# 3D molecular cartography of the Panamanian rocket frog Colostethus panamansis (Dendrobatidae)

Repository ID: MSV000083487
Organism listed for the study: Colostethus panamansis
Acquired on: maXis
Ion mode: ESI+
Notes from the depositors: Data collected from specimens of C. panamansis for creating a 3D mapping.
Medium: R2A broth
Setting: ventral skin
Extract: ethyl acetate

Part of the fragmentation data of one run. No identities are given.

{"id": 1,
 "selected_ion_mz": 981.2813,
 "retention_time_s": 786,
 "ms2": [[167.0570, 32], [225.0462, 29], [239.0963, 46], [240.0922, 26], [281.0515, 16], [295.1035, 16], [299.0606, 62], [355.0712, 100], [356.0662, 35], [359.0293, 47], [429.0836, 50], [430.0877, 33], [503.1034, 27], [504.1078, 18]]}

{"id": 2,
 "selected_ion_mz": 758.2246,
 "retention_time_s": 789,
 "ms2": [[149.0446, 17], [167.0524, 24], [225.0467, 16], [239.0960, 46], [240.0933, 20], [281.0504, 13], [299.0611, 100], [300.0678, 11], [355.0693, 26], [359.0324, 57], [360.0316, 18], [415.0319, 18], [429.0884, 16], [503.1021, 16]]}

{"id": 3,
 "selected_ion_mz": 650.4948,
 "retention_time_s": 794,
 "ms2": [[109.1032, 10], [121.1018, 9], [292.2221, 32], [303.2022, 11], [381.2580, 21], [462.3549, 66], [463.3532, 25], [552.4023, 7], [587.5143, 7], [647.4286, 8], [647.5561, 15], [648.4710, 8], [648.5397, 9], [650.4993, 100]]}

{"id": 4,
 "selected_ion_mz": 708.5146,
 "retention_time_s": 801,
 "ms2": [[439.2045, 22], [440.2001, 8], [495.2654, 100], [496.2681, 23], [551.3263, 71], [552.3328, 39], [553.3297, 11], [607.3912, 90], [608.3981, 36], [609.3945, 6], [663.4553, 71], [664.4539, 25], [665.4601, 7], [708.5135, 7]]}

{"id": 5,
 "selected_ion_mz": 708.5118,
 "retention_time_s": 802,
 "ms2": [[439.2035, 18], [440.2078, 6], [495.2623, 82], [496.2685, 23], [551.3265, 95], [552.3296, 39], [553.3326, 5], [607.3865, 100], [608.3937, 29], [609.3958, 9], [663.4523, 51], [664.4540, 21], [665.4465, 6], [705.5361, 5]]}

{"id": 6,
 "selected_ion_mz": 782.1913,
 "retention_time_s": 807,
 "ms2": [[223.0619, 23], [285.0094, 25], [299.0618, 73], [300.0620, 38], [301.0610, 29], [302.0601, 23], [355.0743, 38], [356.0683, 45], [357.0663, 76], [358.0706, 27], [359.0266, 24], [361.0229, 32], [373.0957, 24], [782.1859, 100]]}

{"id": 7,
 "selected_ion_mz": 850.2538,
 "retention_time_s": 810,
 "ms2": [[223.0633, 24], [239.0938, 13], [285.0103, 15], [297.0809, 13], [299.0596, 50], [300.0614, 20], [355.0703, 100], [357.0654, 22], [359.0249, 39], [360.0317, 20], [371.1025, 31], [372.1007, 15], [429.0880, 14], [430.0775, 18]]}

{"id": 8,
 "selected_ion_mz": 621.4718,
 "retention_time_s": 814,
 "ms2": [[197.0799, 11], [265.1381, 14], [267.1574, 27], [351.9659, 10], [455.9909, 15], [476.0010, 24], [477.9847, 12], [540.0052, 42], [541.0088, 16], [558.0121, 10], [559.5059, 20], [560.5164, 17], [619.5123, 70], [621.4730, 100]]}

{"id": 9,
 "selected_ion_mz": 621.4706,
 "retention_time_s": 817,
 "ms2": [[157.0977, 11], [175.0325, 10], [197.0821, 12], [266.1740, 21], [267.1552, 9], [273.2607, 14], [377.3193, 10], [540.0128, 32], [558.0072, 21], [560.5107, 19], [619.3568, 31], [619.4477, 15], [619.5068, 24], [621.4724, 100]]}

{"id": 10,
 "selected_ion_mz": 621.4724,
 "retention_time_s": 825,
 "ms2": [[98.0718, 9], [267.1541, 17], [377.2898, 11], [393.9782, 10], [478.0001, 9], [540.0037, 15], [558.0112, 13], [559.5153, 10], [560.5202, 11], [561.5193, 11], [618.5945, 13], [619.3592, 28], [619.5233, 32], [621.4749, 100]]}

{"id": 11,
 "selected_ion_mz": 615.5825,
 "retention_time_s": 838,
 "ms2": [[162.0556, 1], [216.9241, 1], [273.1781, 1], [299.0756, 1], [511.3748, 3], [512.3829, 1], [557.4928, 1], [559.4689, 1], [559.5231, 3], [599.4689, 1], [613.4678, 1], [613.5064, 1], [613.5605, 3], [615.5795, 100]]}

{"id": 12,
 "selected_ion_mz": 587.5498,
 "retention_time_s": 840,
 "ms2": [[101.0745, 7], [145.0219, 3], [158.9658, 5], [179.0246, 3], [187.0425, 3], [217.0738, 4], [249.1039, 3], [251.0362, 3], [259.0515, 4], [381.1927, 3], [522.2218, 3], [585.4276, 8], [585.5306, 8], [587.5505, 100]]}

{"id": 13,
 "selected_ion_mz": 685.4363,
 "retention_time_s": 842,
 "ms2": [[131.0049, 13], [167.0583, 5], [175.0358, 9], [216.9233, 14], [226.9562, 10], [251.0293, 16], [251.1222, 5], [271.1191, 5], [359.0360, 8], [391.2263, 6], [559.5107, 6], [616.5831, 9], [683.5698, 8], [685.4349, 100]]}

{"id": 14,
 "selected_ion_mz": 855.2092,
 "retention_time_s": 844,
 "ms2": [[216.9220, 12], [223.0645, 7], [224.0652, 7], [299.0671, 10], [301.0517, 8], [355.0722, 20], [356.0784, 8], [357.0636, 18], [359.0260, 10], [359.0574, 10], [360.0295, 9], [372.0975, 7], [373.0894, 8], [855.2078, 100]]}

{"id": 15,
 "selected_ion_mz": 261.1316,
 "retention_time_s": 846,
 "ms2": [[161.0795, 4], [171.0739, 4], [176.0942, 5], [189.1224, 5], [190.1122, 5], [192.1566, 6], [202.1075, 4], [203.1404, 4], [217.1418, 4], [218.1161, 4], [220.2558, 4], [245.1557, 4], [259.2228, 7], [261.1303, 100]]}

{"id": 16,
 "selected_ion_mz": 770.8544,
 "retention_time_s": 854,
 "ms2": [[158.9643, 16], [226.9514, 100], [294.9395, 7], [362.9257, 20], [430.9149, 11]]}

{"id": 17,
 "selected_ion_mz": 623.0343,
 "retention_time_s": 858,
 "ms2": [[329.9538, 5], [331.9525, 9], [351.9643, 5], [393.9699, 19], [413.9760, 12], [415.9748, 16], [455.9873, 13], [457.9807, 8], [475.9938, 19], [477.9883, 29], [540.0046, 81], [541.0294, 8], [558.0181, 27], [623.0313, 100]]}

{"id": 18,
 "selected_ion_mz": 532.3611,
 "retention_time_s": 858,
 "ms2": [[141.1051, 6], [175.1490, 6], [177.1117, 12], [200.9531, 6], [204.1158, 7], [221.1402, 9], [239.1355, 6], [270.9035, 7], [271.9635, 5], [299.1389, 6], [321.2211, 6], [328.8047, 5], [511.2765, 6], [532.3585, 100]]}

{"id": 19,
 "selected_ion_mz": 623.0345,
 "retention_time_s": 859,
 "ms2": [[245.9345, 6], [289.9406, 8], [331.9532, 11], [393.9684, 20], [413.9767, 9], [415.9731, 12], [455.9862, 15], [457.9893, 6], [475.9967, 19], [477.9886, 28], [540.0075, 78], [541.0070, 14], [558.0139, 28], [623.0328, 100]]}

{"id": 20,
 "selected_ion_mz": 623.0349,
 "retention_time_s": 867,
 "ms2": [[269.9366, 7], [289.9385, 10], [331.9515, 13], [351.9601, 12], [393.9711, 25], [413.9762, 21], [415.9720, 16], [455.9871, 22], [475.9927, 25], [477.9899, 38], [540.0055, 93], [541.0070, 14], [558.0154, 39], [623.0308, 100]]}

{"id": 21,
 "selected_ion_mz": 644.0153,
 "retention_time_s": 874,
 "ms2": [[174.9777, 8], [246.9247, 8], [262.7542, 8], [334.9023, 8], [375.3890, 8], [382.8439, 8], [390.8726, 7], [427.8471, 8], [435.3130, 8], [455.2339, 9], [579.3969, 8], [602.0269, 12], [612.7621, 11], [644.0090, 100]]}

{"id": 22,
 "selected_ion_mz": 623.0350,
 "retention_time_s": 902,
 "ms2": [[289.9446, 5], [331.9542, 12], [351.9596, 8], [393.9699, 21], [413.9775, 14], [415.9715, 12], [455.9873, 15], [457.9810, 7], [475.9934, 22], [477.9881, 33], [540.0056, 84], [541.0102, 10], [558.0156, 28], [623.0327, 100]]}

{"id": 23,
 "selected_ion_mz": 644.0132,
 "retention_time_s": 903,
 "ms2": [[302.7851, 4], [356.8312, 4], [393.9525, 4], [402.8841, 4], [414.9698, 4], [492.8080, 4], [517.6857, 4], [523.6573, 4], [548.8123, 4], [560.2415, 4], [563.6711, 4], [602.0443, 4], [615.6505, 4], [644.0101, 100]]}

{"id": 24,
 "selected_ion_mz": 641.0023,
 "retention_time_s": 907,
 "ms2": [[133.9771, 92], [167.9469, 67], [236.9837, 73], [460.8586, 76], [477.9582, 93], [483.9287, 63], [526.6132, 66], [564.7850, 64], [573.7464, 100], [579.7967, 85], [582.0884, 76], [601.0031, 76], [618.0642, 66], [622.0254, 77]]}

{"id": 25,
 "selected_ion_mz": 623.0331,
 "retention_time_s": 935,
 "ms2": [[289.9431, 5], [331.9544, 11], [351.9615, 8], [393.9718, 14], [413.9764, 14], [415.9733, 9], [455.9876, 18], [457.9847, 5], [475.9930, 19], [477.9890, 32], [540.0054, 80], [541.0121, 11], [558.0162, 28], [623.0314, 100]]}

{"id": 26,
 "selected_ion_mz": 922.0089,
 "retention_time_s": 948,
 "ms2": [[347.1797, 5], [490.7180, 5], [616.8353, 6], [622.0311, 18], [630.5817, 5], [666.2155, 5], [678.7126, 7], [721.6218, 13], [746.6172, 5], [798.7915, 6], [814.6661, 7], [840.6132, 5], [889.7496, 6], [922.0071, 100]]}

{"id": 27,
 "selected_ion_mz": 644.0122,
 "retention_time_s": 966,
 "ms2": [[285.0225, 7], [301.0779, 6], [338.0793, 5], [368.3360, 6], [396.0609, 5], [456.0654, 5], [461.0855, 7], [483.7706, 8], [540.8430, 5], [556.8008, 5], [602.0216, 11], [605.8074, 5], [622.0328, 10], [644.0106, 100]]}

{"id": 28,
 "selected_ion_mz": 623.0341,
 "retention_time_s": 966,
 "ms2": [[331.9542, 10], [351.9611, 6], [393.9706, 18], [413.9760, 11], [415.9709, 11], [455.9872, 20], [457.9843, 6], [475.9940, 19], [477.9892, 30], [478.9946, 5], [540.0060, 82], [541.0072, 8], [558.0178, 29], [623.0317, 100]]}

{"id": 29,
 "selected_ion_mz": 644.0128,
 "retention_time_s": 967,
 "ms2": [[358.1839, 4], [369.9794, 5], [371.9743, 4], [376.7632, 5], [376.8485, 5], [379.7948, 5], [412.6839, 5], [417.0284, 5], [437.9024, 4], [440.8517, 6], [447.7706, 6], [544.6448, 4], [602.0242, 20], [644.0131, 100]]}

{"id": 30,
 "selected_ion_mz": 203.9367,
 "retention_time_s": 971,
 "ms2": [[149.9113, 9], [158.9331, 7], [160.0606, 6], [166.9408, 7], [167.9149, 30], [168.9235, 9], [175.0565, 7], [177.9131, 9], [184.9537, 15], [185.9288, 17], [186.9347, 8], [187.9293, 7], [201.9491, 6], [203.9378, 100]]}

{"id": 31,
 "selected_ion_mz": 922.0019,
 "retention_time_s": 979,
 "ms2": [[153.0494, 4], [511.3533, 5], [516.5493, 4], [602.0288, 4], [622.0298, 12], [644.9949, 6], [687.2054, 6], [712.7569, 4], [734.6365, 4], [767.5743, 5], [802.4520, 4], [811.8273, 5], [860.9257, 7], [922.0079, 100]]}

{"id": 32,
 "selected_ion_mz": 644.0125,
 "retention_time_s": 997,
 "ms2": [[167.0849, 4], [260.9656, 4], [280.1311, 5], [329.0088, 6], [492.9486, 4], [518.0052, 4], [555.7930, 4], [563.0001, 5], [597.9522, 5], [602.0232, 28], [644.0114, 100]]}

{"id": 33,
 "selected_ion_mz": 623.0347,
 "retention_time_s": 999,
 "ms2": [[287.9467, 4], [289.9423, 5], [331.9536, 13], [351.9593, 6], [393.9714, 17], [413.9777, 12], [415.9727, 10], [455.9879, 16], [475.9956, 18], [477.9893, 28], [540.0062, 87], [541.0107, 10], [558.0167, 29], [623.0323, 100]]}

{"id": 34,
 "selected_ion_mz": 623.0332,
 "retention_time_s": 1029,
 "ms2": [[289.9426, 6], [331.9539, 12], [351.9600, 8], [393.9691, 20], [413.9763, 12], [415.9716, 12], [455.9875, 16], [457.9832, 6], [475.9937, 21], [477.9880, 34], [540.0060, 88], [541.0078, 12], [558.0173, 31], [623.0318, 100]]}

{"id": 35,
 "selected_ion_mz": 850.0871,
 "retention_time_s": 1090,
 "ms2": [[119.9977, 7], [176.0627, 8], [212.0479, 8], [229.0500, 100], [230.0506, 28], [376.0240, 7], [486.7318, 8], [510.0383, 6], [581.9429, 7], [641.9880, 8], [644.0069, 44], [651.6691, 6], [693.8540, 6], [763.2684, 8]]}

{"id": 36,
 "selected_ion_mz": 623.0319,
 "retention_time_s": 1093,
 "ms2": [[289.9438, 7], [331.9557, 9], [351.9596, 9], [393.9708, 21], [413.9772, 14], [415.9737, 13], [455.9888, 19], [457.9841, 6], [475.9938, 26], [477.9916, 37], [540.0081, 91], [541.0085, 9], [558.0187, 27], [623.0330, 100]]}

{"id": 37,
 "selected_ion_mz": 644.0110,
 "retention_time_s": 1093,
 "ms2": [[172.1477, 6], [211.0939, 6], [255.0252, 7], [284.0699, 8], [287.1013, 8], [353.0342, 7], [365.1879, 6], [373.9136, 7], [377.2491, 6], [389.0295, 7], [417.1407, 7], [582.0177, 7], [603.1234, 7], [644.0099, 100]]}

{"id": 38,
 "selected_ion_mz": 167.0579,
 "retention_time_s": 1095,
 "ms2": [[109.0306, 53], [120.0770, 43], [126.0904, 41], [133.0159, 38], [139.1240, 54], [149.0416, 54], [151.0222, 76], [153.0168, 42], [167.0540, 100]]}

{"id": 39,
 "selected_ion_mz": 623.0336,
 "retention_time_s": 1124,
 "ms2": [[125.9914, 7], [331.9546, 11], [351.9611, 12], [393.9688, 24], [413.9749, 17], [415.9724, 16], [455.9863, 20], [457.9830, 9], [475.9932, 22], [477.9893, 32], [540.0061, 100], [541.0105, 13], [558.0160, 39], [623.0314, 97]]}

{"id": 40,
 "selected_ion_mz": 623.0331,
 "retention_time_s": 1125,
 "ms2": [[289.9429, 8], [331.9543, 12], [351.9571, 9], [393.9702, 26], [413.9759, 19], [415.9715, 11], [455.9861, 16], [457.9861, 7], [475.9931, 20], [477.9898, 38], [540.0057, 95], [541.0104, 12], [558.0160, 32], [623.0322, 100]]}

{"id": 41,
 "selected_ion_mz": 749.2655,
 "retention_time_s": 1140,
 "ms2": [[135.0793, 6], [184.0718, 7], [197.0845, 8], [198.0637, 7], [200.0745, 6], [229.0518, 7], [261.1003, 6], [280.9076, 7], [388.0616, 7], [427.1959, 7], [613.2718, 6], [659.2722, 7], [747.1155, 7], [749.2628, 100]]}

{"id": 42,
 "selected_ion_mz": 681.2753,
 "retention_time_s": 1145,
 "ms2": [[124.0808, 4], [133.0865, 4], [193.0528, 3], [321.1498, 3], [437.2010, 4], [545.2703, 7], [589.2699, 5], [591.2722, 14], [592.2750, 6], [635.2643, 12], [636.2727, 5], [647.4268, 3], [679.4435, 3], [681.2701, 100]]}

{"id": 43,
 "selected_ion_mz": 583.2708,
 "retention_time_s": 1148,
 "ms2": [[97.0614, 3], [165.0989, 3], [201.0719, 4], [207.9802, 3], [209.0863, 3], [224.0941, 3], [239.2434, 3], [243.0557, 3], [284.0818, 3], [303.0731, 4], [371.1778, 5], [488.0634, 4], [559.0303, 4], [583.2706, 100]]}

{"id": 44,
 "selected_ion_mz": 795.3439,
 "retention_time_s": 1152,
 "ms2": [[123.0453, 4], [221.0757, 5], [273.1454, 4], [287.1436, 4], [339.1807, 4], [351.2179, 3], [412.1940, 4], [458.0476, 4], [705.3465, 10], [706.3701, 4], [735.4735, 4], [749.3292, 4], [750.3431, 4], [795.3412, 100]]}

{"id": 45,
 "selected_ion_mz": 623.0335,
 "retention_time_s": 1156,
 "ms2": [[289.9465, 9], [329.9590, 9], [331.9515, 14], [393.9680, 23], [413.9772, 10], [415.9726, 13], [455.9887, 22], [457.9825, 8], [475.9935, 16], [477.9892, 36], [540.0070, 89], [541.0041, 11], [558.0179, 31], [623.0327, 100]]}

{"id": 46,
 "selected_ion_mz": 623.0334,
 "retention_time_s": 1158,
 "ms2": [[269.9366, 8], [331.9523, 13], [351.9613, 11], [393.9678, 23], [413.9786, 17], [415.9700, 15], [455.9871, 26], [457.9835, 7], [475.9927, 21], [477.9892, 38], [540.0056, 98], [541.0128, 12], [558.0156, 31], [623.0310, 100]]}

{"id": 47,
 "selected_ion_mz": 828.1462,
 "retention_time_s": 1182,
 "ms2": [[265.1054, 10], [273.1335, 13], [291.2202, 7], [292.0620, 6], [308.1606, 6], [325.1555, 8], [330.1783, 6], [336.1785, 9], [393.2283, 8], [554.0153, 12], [555.0272, 9], [825.3444, 6], [826.6421, 6], [828.1509, 100]]}

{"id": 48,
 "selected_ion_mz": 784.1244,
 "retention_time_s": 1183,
 "ms2": [[141.0552, 6], [179.0646, 6], [185.0827, 5], [186.0853, 7], [187.0583, 6], [214.1135, 6], [221.0720, 10], [229.1044, 10], [235.1344, 6], [286.1653, 15], [291.1536, 7], [397.0100, 5], [781.5012, 6], [784.1223, 100]]}

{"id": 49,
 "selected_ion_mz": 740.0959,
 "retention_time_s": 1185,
 "ms2": [[117.0910, 8], [123.0380, 10], [123.1088, 8], [139.0751, 7], [154.1392, 7], [155.0672, 15], [242.1405, 41], [253.1086, 9], [281.1374, 8], [377.0217, 8], [383.2068, 10], [385.1795, 9], [475.3391, 8], [740.0941, 100]]}

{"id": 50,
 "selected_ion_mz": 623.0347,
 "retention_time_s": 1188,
 "ms2": [[204.9780, 5], [331.9535, 11], [351.9700, 7], [393.9730, 17], [411.9727, 6], [413.9756, 11], [415.9716, 12], [455.9905, 14], [475.9940, 16], [477.9854, 28], [540.0057, 77], [541.0066, 15], [558.0181, 28], [623.0322, 100]]}

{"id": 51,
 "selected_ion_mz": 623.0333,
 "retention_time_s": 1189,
 "ms2": [[269.9355, 10], [289.9411, 10], [290.9268, 9], [373.9639, 9], [393.9693, 24], [413.9784, 15], [415.9731, 14], [455.9863, 24], [475.9933, 22], [477.9886, 37], [540.0051, 99], [541.0066, 11], [558.0162, 36], [623.0303, 100]]}

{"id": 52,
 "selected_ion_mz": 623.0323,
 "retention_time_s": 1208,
 "ms2": [[158.9660, 20], [216.9223, 40], [226.9500, 50], [287.9486, 16], [329.9641, 15], [393.9736, 14], [455.9797, 15], [475.9914, 18], [477.9878, 15], [540.0036, 85], [541.0085, 12], [558.0161, 33], [621.4376, 14], [623.0317, 100]]}

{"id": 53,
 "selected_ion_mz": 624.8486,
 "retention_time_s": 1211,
 "ms2": [[158.9651, 10], [216.9223, 13], [226.9513, 22], [477.9951, 5], [540.0017, 12], [558.0161, 8], [622.0267, 100], [623.0306, 23]]}

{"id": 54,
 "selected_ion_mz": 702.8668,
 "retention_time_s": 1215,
 "ms2": [[158.9634, 19], [226.9516, 100], [362.9278, 12]]}

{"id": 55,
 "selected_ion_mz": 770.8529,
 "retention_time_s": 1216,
 "ms2": [[158.9608, 10], [226.9504, 100], [227.9510, 4], [294.9416, 10], [362.9254, 23], [430.9202, 14]]}

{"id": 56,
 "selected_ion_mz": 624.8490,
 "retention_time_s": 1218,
 "ms2": [[158.9642, 11], [216.9233, 16], [226.9514, 26], [477.9911, 4], [540.0013, 15], [622.0311, 100], [623.0346, 19]]}

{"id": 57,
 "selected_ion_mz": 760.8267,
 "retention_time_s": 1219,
 "ms2": [[158.9623, 16], [214.9969, 4], [216.9230, 32], [218.9192, 10], [226.9511, 100], [251.0275, 6], [294.9395, 6], [352.8951, 17], [354.8927, 8], [362.9301, 8], [420.8872, 10], [422.8905, 5], [498.9008, 4]]}

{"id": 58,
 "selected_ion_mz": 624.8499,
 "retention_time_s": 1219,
 "ms2": [[158.9630, 11], [216.9238, 10], [226.9505, 16], [413.9728, 4], [477.9858, 4], [540.0029, 9], [558.0082, 4], [622.0267, 100], [623.0292, 15]]}

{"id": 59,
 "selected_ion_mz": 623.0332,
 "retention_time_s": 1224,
 "ms2": [[158.9626, 11], [216.9230, 15], [226.9526, 14], [267.9384, 12], [393.9670, 12], [413.9735, 13], [415.9716, 18], [455.9895, 17], [475.9902, 32], [477.9893, 38], [540.0042, 74], [541.0045, 12], [558.0189, 21], [623.0331, 100]]}

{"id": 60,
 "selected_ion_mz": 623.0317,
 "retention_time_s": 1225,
 "ms2": [[226.9567, 10], [329.9527, 12], [331.9500, 18], [393.9696, 19], [411.9819, 10], [413.9747, 19], [415.9720, 20], [455.9828, 23], [475.9911, 27], [477.9905, 34], [540.0060, 100], [541.0286, 14], [558.0251, 33], [623.0378, 95]]}

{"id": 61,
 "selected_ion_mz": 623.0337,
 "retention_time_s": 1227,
 "ms2": [[287.9464, 5], [331.9545, 13], [351.9571, 6], [393.9733, 19], [413.9771, 11], [415.9726, 10], [455.9815, 14], [457.9731, 5], [475.9951, 21], [477.9910, 32], [540.0056, 100], [541.0120, 13], [558.0196, 28], [623.0325, 99]]}

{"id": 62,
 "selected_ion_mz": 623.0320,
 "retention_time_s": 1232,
 "ms2": [[289.9449, 12], [331.9544, 10], [351.9592, 8], [393.9717, 18], [395.9637, 6], [413.9733, 13], [415.9726, 16], [455.9896, 15], [475.9922, 25], [477.9878, 37], [540.0066, 95], [541.0114, 11], [558.0162, 31], [623.0323, 100]]}

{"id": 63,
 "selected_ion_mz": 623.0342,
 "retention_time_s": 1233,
 "ms2": [[289.9411, 9], [331.9554, 12], [351.9627, 7], [373.9646, 7], [393.9706, 25], [413.9759, 22], [415.9742, 14], [455.9869, 18], [475.9969, 16], [477.9904, 43], [540.0059, 99], [541.0095, 16], [558.0187, 34], [623.0308, 100]]}

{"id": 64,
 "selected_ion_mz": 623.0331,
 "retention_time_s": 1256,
 "ms2": [[289.9445, 8], [331.9540, 17], [351.9615, 9], [393.9706, 25], [413.9756, 15], [415.9709, 13], [455.9877, 18], [457.9814, 6], [475.9942, 23], [477.9893, 38], [540.0063, 100], [541.0091, 11], [558.0146, 32], [623.0325, 93]]}

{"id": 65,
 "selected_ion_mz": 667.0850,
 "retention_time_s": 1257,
 "ms2": [[520.0089, 5], [540.0063, 14], [622.0259, 100], [622.1038, 6], [623.0292, 14], [624.0280, 11]]}
